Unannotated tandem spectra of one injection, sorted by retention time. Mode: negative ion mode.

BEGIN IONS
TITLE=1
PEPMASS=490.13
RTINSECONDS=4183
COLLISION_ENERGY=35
402.9758 4
443.2914 6
446.3725 5
452.4321 7
454.2533 100
469.4490 3
472.2552 6
END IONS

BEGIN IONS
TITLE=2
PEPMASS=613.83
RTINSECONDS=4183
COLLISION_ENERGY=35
487.5862 40
521.2121 72
541.3264 40
545.4272 66
555.6195 63
567.8379 93
576.8696 43
578.2552 100
595.4652 46
596.3752 89
END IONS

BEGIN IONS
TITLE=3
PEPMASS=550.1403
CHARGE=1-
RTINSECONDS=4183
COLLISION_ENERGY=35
221.8354 26
355.3031 16
455.0594 12
456.0092 58
478.1401 13
498.3078 17
506.3415 32
514.0417 56
516.0633 100
534.1432 45
END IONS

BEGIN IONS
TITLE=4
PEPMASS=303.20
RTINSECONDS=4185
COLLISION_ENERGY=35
285.2341 100
END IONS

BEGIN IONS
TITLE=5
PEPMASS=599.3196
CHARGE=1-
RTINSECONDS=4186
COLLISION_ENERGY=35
222.8441 13
241.0751 81
284.3366 34
315.1151 86
419.3787 100
420.3312 37
519.6514 9
553.9929 9
561.0914 9
563.8500 15
END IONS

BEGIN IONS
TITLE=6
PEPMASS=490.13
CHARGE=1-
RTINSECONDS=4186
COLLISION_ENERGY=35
408.6875 4
443.7466 7
445.8371 4
452.2052 5
454.2455 100
455.0034 3
461.2108 4
471.3454 3
472.2089 6
END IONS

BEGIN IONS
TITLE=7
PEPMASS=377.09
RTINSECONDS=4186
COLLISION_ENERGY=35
160.8595 97
279.7714 30
303.1592 29
331.2641 59
333.0913 33
341.2493 47
358.4283 72
359.2364 100
359.9571 34
360.7281 30
END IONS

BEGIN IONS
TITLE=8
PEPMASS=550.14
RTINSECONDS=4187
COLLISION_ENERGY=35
201.9121 9
219.9200 61
405.1570 8
420.0685 9
435.4032 7
454.2468 80
496.1873 10
503.1912 16
514.1686 100
531.9496 10
END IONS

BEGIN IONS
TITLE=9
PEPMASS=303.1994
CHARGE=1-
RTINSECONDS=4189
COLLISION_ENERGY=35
285.2296 100
END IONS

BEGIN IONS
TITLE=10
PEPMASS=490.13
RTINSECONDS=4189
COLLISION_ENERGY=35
404.6779 4
443.7204 12
447.1504 3
454.2434 100
455.4243 5
472.1635 10
END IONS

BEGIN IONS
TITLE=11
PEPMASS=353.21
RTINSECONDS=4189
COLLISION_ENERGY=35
183.0100 3
241.0730 4
291.2498 4
309.0979 9
317.2679 6
335.2162 100
336.0505 3
337.3485 19
END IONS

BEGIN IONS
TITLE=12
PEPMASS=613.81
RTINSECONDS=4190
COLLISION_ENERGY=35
251.0558 27
449.3201 29
467.1994 33
501.2142 32
508.2945 37
565.6823 39
567.1074 100
570.4577 35
586.2533 28
597.0767 28
END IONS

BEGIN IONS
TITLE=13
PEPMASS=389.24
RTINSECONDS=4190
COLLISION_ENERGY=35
289.3202 34
292.9422 12
301.2587 13
315.3346 19
327.2606 24
343.1382 16
345.1285 17
346.2559 15
353.2487 30
371.2409 100
END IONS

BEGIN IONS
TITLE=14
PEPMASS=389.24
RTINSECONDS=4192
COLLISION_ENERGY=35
247.0450 14
293.0244 13
299.1246 14
320.9955 9
327.2852 10
343.1272 62
346.9350 10
353.2873 22
355.3850 8
371.3481 100
END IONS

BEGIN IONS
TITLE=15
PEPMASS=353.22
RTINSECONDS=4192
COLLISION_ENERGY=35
263.1346 4
309.1571 4
317.1638 4
335.2386 100
337.2319 13
END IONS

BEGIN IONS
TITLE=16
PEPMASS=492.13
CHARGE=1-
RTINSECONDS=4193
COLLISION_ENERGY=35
241.9251 4
345.0561 4
348.1572 4
445.3961 10
446.2312 4
454.3008 39
455.2135 16
456.3430 100
457.3145 4
474.4122 5
END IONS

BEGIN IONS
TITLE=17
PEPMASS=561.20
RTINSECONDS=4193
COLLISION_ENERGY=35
329.0814 27
332.7866 19
364.0300 16
387.2439 22
469.2576 22
487.1462 16
507.4047 18
515.3314 100
526.5236 30
543.0718 88
END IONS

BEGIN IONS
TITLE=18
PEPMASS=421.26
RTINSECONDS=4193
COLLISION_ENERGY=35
241.2864 32
264.2715 17
337.2879 35
339.1273 14
341.3884 47
357.3058 87
375.1382 19
386.2766 24
392.4411 37
403.2535 100
END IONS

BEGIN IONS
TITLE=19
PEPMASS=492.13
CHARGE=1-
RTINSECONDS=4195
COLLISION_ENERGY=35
406.3172 7
433.4568 7
445.4272 8
450.0606 4
454.2394 75
455.1847 10
456.2832 100
457.1569 4
473.8389 9
477.1364 4
END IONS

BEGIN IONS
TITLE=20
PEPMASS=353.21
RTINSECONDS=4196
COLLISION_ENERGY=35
285.2258 4
317.2075 8
324.2100 3
325.0072 5
335.2677 100
337.2438 28
END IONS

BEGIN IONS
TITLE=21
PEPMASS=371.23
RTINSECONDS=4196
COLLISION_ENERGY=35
187.0628 3
201.0681 4
269.2897 5
285.1792 5
325.2577 5
327.1446 7
335.3331 11
353.2314 100
END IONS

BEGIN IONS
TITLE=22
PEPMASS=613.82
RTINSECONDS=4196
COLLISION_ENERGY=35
415.1746 60
465.0718 87
493.4156 93
512.1293 59
513.3379 79
520.1871 81
533.5397 81
568.2212 100
581.8454 81
596.4474 83
END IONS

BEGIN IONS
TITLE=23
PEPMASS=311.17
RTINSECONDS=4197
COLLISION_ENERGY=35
170.0443 9
183.0475 88
184.0843 29
197.0354 16
231.1004 11
243.0467 9
247.2357 6
267.2217 22
293.1606 100
293.9617 9
END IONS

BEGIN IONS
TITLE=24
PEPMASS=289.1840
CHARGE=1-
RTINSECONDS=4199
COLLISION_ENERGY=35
271.2059 100
END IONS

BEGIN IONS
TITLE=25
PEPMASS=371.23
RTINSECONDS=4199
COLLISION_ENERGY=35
199.1202 3
325.1825 8
335.1027 8
353.3041 100
END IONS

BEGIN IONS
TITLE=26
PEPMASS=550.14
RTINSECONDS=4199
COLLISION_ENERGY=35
201.8692 47
219.8668 100
370.3276 15
454.2576 62
477.9648 17
490.5384 17
503.3729 14
511.8456 14
514.0634 93
532.6522 14
END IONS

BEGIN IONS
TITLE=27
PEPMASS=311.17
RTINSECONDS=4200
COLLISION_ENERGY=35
183.0372 100
184.0538 22
185.0907 8
196.8767 11
253.2093 8
263.1553 7
265.0032 15
267.2844 26
267.9109 9
293.2853 58
END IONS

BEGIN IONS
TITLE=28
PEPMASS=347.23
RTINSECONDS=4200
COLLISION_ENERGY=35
269.2851 10
285.2968 10
303.1935 7
311.2976 11
313.1543 3
329.2597 100
END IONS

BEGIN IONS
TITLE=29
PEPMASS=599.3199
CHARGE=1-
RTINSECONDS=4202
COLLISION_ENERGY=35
241.1050 36
283.2933 100
315.2085 22
419.3353 39
501.4717 4
553.2974 9
563.2862 7
END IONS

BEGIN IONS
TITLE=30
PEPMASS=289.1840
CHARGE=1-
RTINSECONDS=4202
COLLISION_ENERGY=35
271.2083 100
END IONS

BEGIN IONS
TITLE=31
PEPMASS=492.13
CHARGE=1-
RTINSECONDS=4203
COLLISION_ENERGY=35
250.1690 3
257.8375 3
431.2536 4
454.1697 50
455.6530 35
456.3655 100
END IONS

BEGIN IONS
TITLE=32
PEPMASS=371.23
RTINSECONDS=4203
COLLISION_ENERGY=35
243.1909 3
309.2031 3
325.0974 6
335.1907 5
353.3607 100
355.2978 7
END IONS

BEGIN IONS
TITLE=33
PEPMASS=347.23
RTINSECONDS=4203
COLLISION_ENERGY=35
235.0488 3
269.2641 16
285.3403 19
288.9371 4
311.1233 16
313.2537 5
329.2818 100
END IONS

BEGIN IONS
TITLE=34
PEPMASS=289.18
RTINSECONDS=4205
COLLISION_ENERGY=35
271.2074 100
END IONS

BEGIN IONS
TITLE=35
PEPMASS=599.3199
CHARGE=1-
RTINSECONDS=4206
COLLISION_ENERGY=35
241.0378 43
283.2979 100
315.2043 62
346.8556 5
419.2869 77
488.9932 5
503.6942 5
555.0917 10
563.5864 6
581.5114 19
END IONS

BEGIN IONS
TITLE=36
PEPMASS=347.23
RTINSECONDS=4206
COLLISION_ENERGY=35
269.2117 10
274.9700 4
285.3370 14
300.9751 3
303.0822 5
311.2692 7
329.2323 100
END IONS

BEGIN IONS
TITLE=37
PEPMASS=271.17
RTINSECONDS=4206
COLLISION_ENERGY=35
92.8569 4
209.1564 4
227.2599 100
235.2446 6
242.9619 8
253.2339 50
255.1994 27
END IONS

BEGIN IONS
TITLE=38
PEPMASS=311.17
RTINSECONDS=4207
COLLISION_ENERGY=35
169.8921 7
183.0047 77
197.0444 7
198.0983 12
231.2301 19
249.2518 13
253.2656 11
267.2524 29
275.1586 11
293.2784 100
END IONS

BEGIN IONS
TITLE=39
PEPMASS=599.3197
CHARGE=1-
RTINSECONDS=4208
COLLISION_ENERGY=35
241.1519 78
315.1418 57
319.3331 8
359.9794 10
419.2767 100
538.9793 11
552.9741 29
554.5932 9
555.2874 7
580.6386 10
END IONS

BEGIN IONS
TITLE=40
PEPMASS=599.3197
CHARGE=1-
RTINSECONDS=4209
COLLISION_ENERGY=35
222.9684 8
241.0670 36
284.3369 34
314.9773 43
333.1605 10
419.3550 100
420.4156 36
493.2708 9
553.7960 28
564.1341 13
END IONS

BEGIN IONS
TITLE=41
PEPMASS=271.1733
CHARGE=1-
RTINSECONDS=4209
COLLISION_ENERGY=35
209.1407 9
227.2659 100
229.2465 3
234.9483 4
243.1640 4
251.1120 5
253.2097 72
255.2419 56
END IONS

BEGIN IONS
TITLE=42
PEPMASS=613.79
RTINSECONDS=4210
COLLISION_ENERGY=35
231.0398 35
359.2431 32
470.1189 54
502.0894 91
517.2786 72
568.2009 32
570.0826 46
576.3616 35
595.0800 100
598.7812 38
END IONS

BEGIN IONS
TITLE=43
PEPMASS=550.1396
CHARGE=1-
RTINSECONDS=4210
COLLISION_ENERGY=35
201.9294 12
219.9001 38
402.3123 8
454.1805 54
460.1851 6
466.4384 9
503.9715 24
514.1282 100
526.6805 11
531.9557 13
END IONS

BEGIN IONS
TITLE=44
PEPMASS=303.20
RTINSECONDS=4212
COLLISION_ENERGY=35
285.3126 100
END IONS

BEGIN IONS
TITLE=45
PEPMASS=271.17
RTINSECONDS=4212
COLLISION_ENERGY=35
209.0877 5
225.1362 21
227.1773 100
232.8723 3
235.0883 14
242.1390 4
253.1926 79
255.1902 50
END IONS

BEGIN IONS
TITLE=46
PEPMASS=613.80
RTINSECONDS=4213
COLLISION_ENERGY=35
240.9998 59
500.0667 95
515.4494 56
523.5259 75
529.0013 94
567.0172 43
570.0829 60
577.2479 72
595.1697 100
604.1702 50
END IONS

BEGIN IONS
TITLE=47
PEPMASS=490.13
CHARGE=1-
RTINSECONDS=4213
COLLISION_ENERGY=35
225.2673 3
410.2870 5
421.9997 3
443.4673 5
447.1469 9
452.3456 8
453.5347 7
454.2194 100
471.4320 5
472.2830 4
END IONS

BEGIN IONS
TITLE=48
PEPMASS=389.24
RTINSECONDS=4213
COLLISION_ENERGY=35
187.0591 6
247.2488 12
261.3206 11
304.8949 11
343.0582 21
345.0441 22
346.0965 11
353.3256 6
371.2143 100
372.2630 12
END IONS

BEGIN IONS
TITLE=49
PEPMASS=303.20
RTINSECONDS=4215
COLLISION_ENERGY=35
285.3003 100
END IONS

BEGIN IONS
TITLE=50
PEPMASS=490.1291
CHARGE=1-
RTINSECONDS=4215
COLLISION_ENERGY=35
280.1748 3
416.2144 6
443.2751 4
444.8591 4
452.0652 3
453.6734 9
454.2776 100
455.3309 8
471.4871 3
474.7779 4
END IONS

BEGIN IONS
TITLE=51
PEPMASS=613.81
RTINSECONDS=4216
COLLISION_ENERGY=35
318.2052 28
507.3224 84
513.2892 40
536.9734 33
545.0381 29
560.9711 42
567.2172 100
578.1722 54
585.1398 28
595.1672 73
END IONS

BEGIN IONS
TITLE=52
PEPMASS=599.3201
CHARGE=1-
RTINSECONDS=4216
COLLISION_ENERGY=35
241.0332 51
283.3265 100
284.2675 16
315.1213 46
316.3194 9
419.3197 37
526.2648 6
554.1327 19
581.2792 7
582.5745 9
END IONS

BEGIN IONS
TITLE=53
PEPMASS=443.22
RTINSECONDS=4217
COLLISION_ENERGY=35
353.3033 25
355.2187 30
375.0244 23
396.9298 60
399.7733 64
401.1053 56
406.1935 55
407.3123 39
424.7958 100
425.4237 30
END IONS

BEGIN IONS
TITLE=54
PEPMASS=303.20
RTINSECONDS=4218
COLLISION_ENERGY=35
285.2502 100
END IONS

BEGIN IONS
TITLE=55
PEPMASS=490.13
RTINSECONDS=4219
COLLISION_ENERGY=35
375.1897 4
409.1389 4
443.8106 14
444.8846 5
454.2774 100
END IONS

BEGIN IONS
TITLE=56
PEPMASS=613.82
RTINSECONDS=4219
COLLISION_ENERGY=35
299.1718 14
367.8957 18
458.7112 13
513.7751 21
517.1219 16
525.1884 19
539.3246 33
569.8060 31
570.5146 35
595.4327 100
END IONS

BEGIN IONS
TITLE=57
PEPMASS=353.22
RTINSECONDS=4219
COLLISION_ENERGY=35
242.9845 6
317.1687 4
335.3053 100
337.2697 11
END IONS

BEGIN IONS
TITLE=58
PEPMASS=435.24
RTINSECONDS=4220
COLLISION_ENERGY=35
307.2529 8
343.3198 10
351.3478 11
352.8394 17
389.1355 11
391.3241 15
399.4406 49
400.3132 100
417.2665 33
421.3889 14
END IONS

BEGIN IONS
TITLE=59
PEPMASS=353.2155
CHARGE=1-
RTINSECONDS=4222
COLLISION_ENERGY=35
259.1856 6
306.9117 5
335.2414 100
336.2587 5
337.1577 17
END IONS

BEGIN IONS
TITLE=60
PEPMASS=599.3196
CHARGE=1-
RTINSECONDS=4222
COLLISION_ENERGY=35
241.1392 54
283.3439 100
284.2331 13
315.1342 32
332.0880 6
419.1792 52
420.3182 11
450.4366 6
554.1829 15
555.5938 9
END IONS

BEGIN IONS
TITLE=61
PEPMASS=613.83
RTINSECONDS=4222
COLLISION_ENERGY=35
230.7804 34
523.1575 38
527.8807 19
529.9930 27
545.3428 25
546.3117 27
567.9404 100
568.9058 28
569.6939 21
576.4362 34
END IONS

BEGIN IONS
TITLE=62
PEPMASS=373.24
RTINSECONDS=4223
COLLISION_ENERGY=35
289.1731 8
293.0240 5
315.2816 10
327.1682 21
328.2346 11
329.1146 9
337.3423 14
353.3197 6
355.2858 100
357.1228 5
END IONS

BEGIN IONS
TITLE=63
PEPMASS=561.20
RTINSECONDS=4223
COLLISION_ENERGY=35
205.8940 16
342.9490 26
431.3688 13
455.1891 26
460.7569 12
514.9664 100
522.9747 15
538.2011 31
541.4555 26
543.3305 19
END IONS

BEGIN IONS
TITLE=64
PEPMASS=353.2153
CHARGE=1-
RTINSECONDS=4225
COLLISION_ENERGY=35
257.3132 4
259.2001 3
285.1172 6
297.2010 3
307.2117 5
309.1103 10
317.1046 7
323.0042 4
335.2581 100
337.2195 18
END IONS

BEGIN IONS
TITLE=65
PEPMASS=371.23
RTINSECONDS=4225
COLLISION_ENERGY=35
277.3115 4
282.9897 3
325.4046 3
335.0614 6
336.0374 3
353.2954 100
355.3446 5
END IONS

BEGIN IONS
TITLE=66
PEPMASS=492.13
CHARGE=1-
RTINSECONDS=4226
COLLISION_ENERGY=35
402.3668 7
445.5230 11
446.3145 4
454.2216 50
456.1151 100
457.1286 3
474.4695 6
475.5016 5
END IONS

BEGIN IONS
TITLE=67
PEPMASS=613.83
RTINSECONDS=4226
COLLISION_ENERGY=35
464.0148 98
517.2626 50
530.0029 76
532.3727 42
539.9040 53
567.9895 78
568.9722 49
577.3027 68
595.1785 100
597.1191 44
END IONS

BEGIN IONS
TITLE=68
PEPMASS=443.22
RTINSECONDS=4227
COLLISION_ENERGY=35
220.8842 18
375.1938 25
383.1194 28
399.0719 21
400.1372 35
401.1113 48
406.1783 62
407.1667 100
424.0454 17
425.1342 86
END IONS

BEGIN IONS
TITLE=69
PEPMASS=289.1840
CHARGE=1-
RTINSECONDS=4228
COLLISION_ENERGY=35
271.2125 100
END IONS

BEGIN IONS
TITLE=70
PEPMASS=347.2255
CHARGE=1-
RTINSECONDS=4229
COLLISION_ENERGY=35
269.3043 9
285.3235 13
311.2803 6
329.2623 100
END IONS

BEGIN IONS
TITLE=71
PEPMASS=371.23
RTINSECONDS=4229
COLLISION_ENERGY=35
299.0721 6
311.1551 9
335.2491 5
353.2923 100
END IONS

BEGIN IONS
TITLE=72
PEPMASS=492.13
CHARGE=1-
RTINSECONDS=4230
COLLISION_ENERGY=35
396.9513 4
418.3351 3
445.4832 12
449.2146 4
454.3151 34
455.4039 14
456.2224 100
473.4700 7
474.3135 5
END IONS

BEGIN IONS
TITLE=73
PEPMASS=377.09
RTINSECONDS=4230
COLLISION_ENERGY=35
161.0308 33
179.0193 21
293.1225 100
317.1771 16
333.9551 21
335.0338 18
341.2158 20
348.9308 12
359.3266 49
361.3149 18
END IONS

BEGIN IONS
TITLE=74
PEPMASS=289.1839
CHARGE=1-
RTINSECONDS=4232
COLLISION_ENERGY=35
271.2270 100
END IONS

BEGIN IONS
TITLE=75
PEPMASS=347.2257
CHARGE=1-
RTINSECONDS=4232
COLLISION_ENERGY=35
269.2386 10
285.2517 11
311.2704 12
329.2567 100
END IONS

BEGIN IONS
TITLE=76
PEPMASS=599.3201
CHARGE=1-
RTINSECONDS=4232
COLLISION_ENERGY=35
240.9664 86
315.0186 81
419.3843 100
458.3729 15
495.5532 17
511.6702 16
563.2027 17
580.4526 22
581.1526 53
584.7495 15
END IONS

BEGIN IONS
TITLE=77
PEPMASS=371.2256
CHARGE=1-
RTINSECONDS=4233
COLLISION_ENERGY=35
328.1745 3
335.3683 12
353.3604 100
355.3090 6
END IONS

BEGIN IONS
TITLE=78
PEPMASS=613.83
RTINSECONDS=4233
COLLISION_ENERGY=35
311.1912 32
440.2423 34
484.8893 33
516.3093 22
549.5481 22
566.9609 67
568.0036 59
595.5139 100
596.2137 24
601.0571 19
END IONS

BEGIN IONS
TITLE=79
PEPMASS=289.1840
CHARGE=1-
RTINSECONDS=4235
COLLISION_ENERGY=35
271.2216 100
END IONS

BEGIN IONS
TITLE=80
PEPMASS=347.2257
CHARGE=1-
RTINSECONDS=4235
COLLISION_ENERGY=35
311.2957 10
329.2296 100
END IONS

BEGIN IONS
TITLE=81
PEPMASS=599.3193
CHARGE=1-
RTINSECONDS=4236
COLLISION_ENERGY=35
222.9069 8
240.9650 34
283.2681 100
315.0844 29
419.3538 53
423.4072 7
523.0523 8
563.3728 10
581.1445 13
581.8119 7
END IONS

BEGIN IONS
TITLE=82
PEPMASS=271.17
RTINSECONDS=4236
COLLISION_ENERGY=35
211.1374 8
213.0834 3
225.2603 6
227.2546 100
235.0666 11
251.2749 3
253.1478 68
255.2288 47
END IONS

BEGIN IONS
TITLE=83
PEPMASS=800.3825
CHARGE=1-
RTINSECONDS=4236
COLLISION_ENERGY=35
279.2798 62
476.4290 76
488.1154 45
518.3340 38
602.4930 66
620.4578 84
623.1057 34
756.0079 100
764.6337 46
782.2256 86
END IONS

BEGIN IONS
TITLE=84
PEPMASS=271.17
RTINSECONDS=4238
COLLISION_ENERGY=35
209.1944 7
211.1130 9
225.2047 11
227.1696 100
228.0390 3
235.1715 12
243.0635 3
253.2339 82
255.2120 70
END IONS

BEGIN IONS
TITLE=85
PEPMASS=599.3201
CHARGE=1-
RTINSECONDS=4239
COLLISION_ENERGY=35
195.2313 11
241.0194 31
269.0697 6
283.3352 100
315.0853 36
418.8070 12
419.4324 30
525.5083 12
563.1802 12
581.2060 15
END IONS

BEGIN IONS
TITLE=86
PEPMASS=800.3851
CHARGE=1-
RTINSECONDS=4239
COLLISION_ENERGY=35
455.9647 22
469.3057 26
476.2867 100
496.0756 24
602.1688 35
620.1296 55
701.7612 22
753.9047 40
756.0720 74
764.2764 40
END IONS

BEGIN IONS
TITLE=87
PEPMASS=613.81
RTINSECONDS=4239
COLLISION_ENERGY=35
253.1077 27
501.3235 28
525.5967 25
537.4774 33
541.2446 30
567.1148 26
568.1650 54
577.2943 100
590.2352 25
595.4955 25
END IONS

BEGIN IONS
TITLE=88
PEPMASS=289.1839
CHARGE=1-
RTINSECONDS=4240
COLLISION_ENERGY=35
271.1710 43
272.2170 100
END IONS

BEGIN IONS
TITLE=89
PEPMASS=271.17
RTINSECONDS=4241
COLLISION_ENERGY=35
92.9757 4
211.0416 3
227.1624 100
235.1982 8
243.1501 6
253.2105 60
255.2507 39
END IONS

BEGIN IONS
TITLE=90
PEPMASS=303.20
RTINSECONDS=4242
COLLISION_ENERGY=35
285.2345 100
END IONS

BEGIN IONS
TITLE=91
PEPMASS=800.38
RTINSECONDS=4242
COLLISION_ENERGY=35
279.2144 100
426.4095 21
476.2476 31
620.3677 45
648.5692 18
652.3057 23
741.8994 17
754.4830 19
756.1806 46
782.1309 21
END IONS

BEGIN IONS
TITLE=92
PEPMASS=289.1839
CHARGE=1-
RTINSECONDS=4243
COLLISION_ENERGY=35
271.1899 63
272.2053 100
END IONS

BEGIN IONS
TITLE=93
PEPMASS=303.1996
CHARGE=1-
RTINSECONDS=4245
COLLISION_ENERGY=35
285.2209 100
END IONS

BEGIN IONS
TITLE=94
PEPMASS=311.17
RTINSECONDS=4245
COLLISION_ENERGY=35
183.0214 100
184.0101 37
197.1142 23
198.1253 9
225.0898 11
263.2179 22
264.9459 12
267.2618 23
293.1653 82
294.1100 8
END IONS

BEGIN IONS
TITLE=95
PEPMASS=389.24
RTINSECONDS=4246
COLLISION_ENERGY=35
157.2063 28
257.2134 27
275.1436 39
303.1846 28
315.0515 34
318.1877 34
343.0834 100
353.1953 54
357.0789 51
372.3479 35
END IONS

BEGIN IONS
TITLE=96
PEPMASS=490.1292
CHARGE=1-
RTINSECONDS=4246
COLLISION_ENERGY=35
263.0663 3
428.0046 3
445.8954 6
454.2391 37
456.0966 100
457.1182 4
END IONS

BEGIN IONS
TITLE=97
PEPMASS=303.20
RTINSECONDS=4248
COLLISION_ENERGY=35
285.3242 100
END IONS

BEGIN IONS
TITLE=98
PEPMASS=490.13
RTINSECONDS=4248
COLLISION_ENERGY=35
393.3735 4
443.3232 4
443.9701 13
454.2498 100
471.1288 4
END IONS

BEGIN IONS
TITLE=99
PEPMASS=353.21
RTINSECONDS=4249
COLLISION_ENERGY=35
259.3057 13
309.2591 13
317.1807 4
335.2820 100
336.2244 5
337.3932 13
END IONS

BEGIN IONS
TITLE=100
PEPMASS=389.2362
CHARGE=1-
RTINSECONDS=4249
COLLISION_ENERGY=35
185.1285 11
201.1697 5
275.2127 17
290.8220 8
293.0828 6
305.0739 9
343.0934 36
345.2513 20
353.2760 28
371.2167 100
END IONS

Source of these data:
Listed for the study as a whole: food metagenome, blank sample
Mass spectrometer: LTQ-FT (Thermo Fisher Scientific)
This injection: food: Yogurt; organism: food metagenome
Dataset: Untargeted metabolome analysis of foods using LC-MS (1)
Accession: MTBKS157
